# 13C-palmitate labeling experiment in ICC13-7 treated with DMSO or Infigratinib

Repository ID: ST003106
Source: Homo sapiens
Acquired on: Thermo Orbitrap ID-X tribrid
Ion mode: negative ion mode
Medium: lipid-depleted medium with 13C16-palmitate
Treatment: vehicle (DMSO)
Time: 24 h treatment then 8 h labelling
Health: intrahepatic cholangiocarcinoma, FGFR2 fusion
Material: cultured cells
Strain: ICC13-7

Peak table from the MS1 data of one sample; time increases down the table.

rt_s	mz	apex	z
164	131.071	1.0e6	1
164	139.007	8.3e5	-
164	114.031	4.3e5	-
164	130.930	2.3e5	-
164	193.108	2.1e5	1
164	157.051	1.9e5	1
164	171.114	1.7e5	1
164	137.091	1.6e5	-
164	171.066	1.6e5	-
166	102.064	1.5e6	1
166	126.936	1.5e6	1
166	204.034	9.3e5	1
166	84.943	4.1e5	-
166	143.071	3.2e5	-
166	128.018	2.4e5	1
166	206.985	2.2e5	-
166	103.076	2.1e5	-
166	157.123	1.5e5	-
166	130.930	1.4e5	-
166	126.936	1.1e6	-
166	131.071	5.7e5	-
166	134.895	3.7e5	-
166	139.007	3.7e5	-
166	174.105	9.2e4	1
166	114.031	7.5e4	-
168	117.056	8.1e5	1
168	87.045	6.4e5	-
168	128.018	3.2e5	1
168	145.087	2.2e5	-
168	153.023	1.8e5	-
168	216.854	1.7e5	-
168	176.021	1.7e5	2
168	133.051	1.6e5	-
168	103.040	1.3e5	-
168	158.082	1.2e5	1
168	285.171	1.1e5	-
168	80.965	1.1e5	-
168	169.018	1.1e5	-
168	355.045	9.6e4	-
168	213.078	8.7e4	-
168	229.018	8.2e4	-
168	137.024	8.0e4	-
168	273.128	7.7e4	-
169	116.929	9.7e5	-
169	143.108	4.0e5	-
169	175.098	1.6e5	-
169	125.061	7.4e4	-
170	115.051	1.3e6	1
170	159.103	6.3e5	1
170	354.052	5.1e5	1
170	131.071	4.5e5	-
170	153.982	3.9e5	1
170	71.050	3.5e5	-
170	195.041	2.4e5	-
170	214.145	2.0e5	-
170	158.082	9.9e4	1
170	249.023	8.6e4	-
171	175.043	2.9e5	-
171	134.895	2.8e5	-
171	145.051	7.9e4	-
172	76.970	1.6e6	-
172	175.043	1.2e6	-
172	134.895	8.0e5	-
172	159.103	4.9e5	1
172	103.040	2.3e5	-
172	176.021	1.7e5	2
172	157.087	1.1e5	-
172	141.056	1.0e5	-
172	215.038	1.0e5	-
172	85.004	9.3e4	-
172	151.040	7.8e4	-
173	116.929	1.1e6	-
173	159.066	2.2e5	-
173	145.087	1.9e5	-
173	129.092	1.8e5	-
173	147.066	1.7e5	-
173	157.123	1.3e5	-
173	123.045	1.2e5	1
175	134.895	8.0e5	-
175	83.050	7.1e5	-
175	115.051	4.2e5	-
175	93.001	3.6e5	-
175	195.041	3.5e5	1
175	194.906	2.1e5	-
175	175.098	1.8e5	1
175	173.082	1.6e5	-
175	192.061	1.3e5	-
175	93.019	1.2e5	-
175	184.009	1.0e5	-
175	134.895	3.3e5	-
175	117.929	1.2e5	-
177	92.022	1.6e5	-
177	116.930	1.4e5	-
178	134.895	1.1e6	-
178	172.098	3.2e5	-
178	149.001	2.7e5	1
178	126.936	2.3e5	-
178	141.924	1.9e5	-
178	147.066	1.4e5	1
179	121.029	9.6e5	-
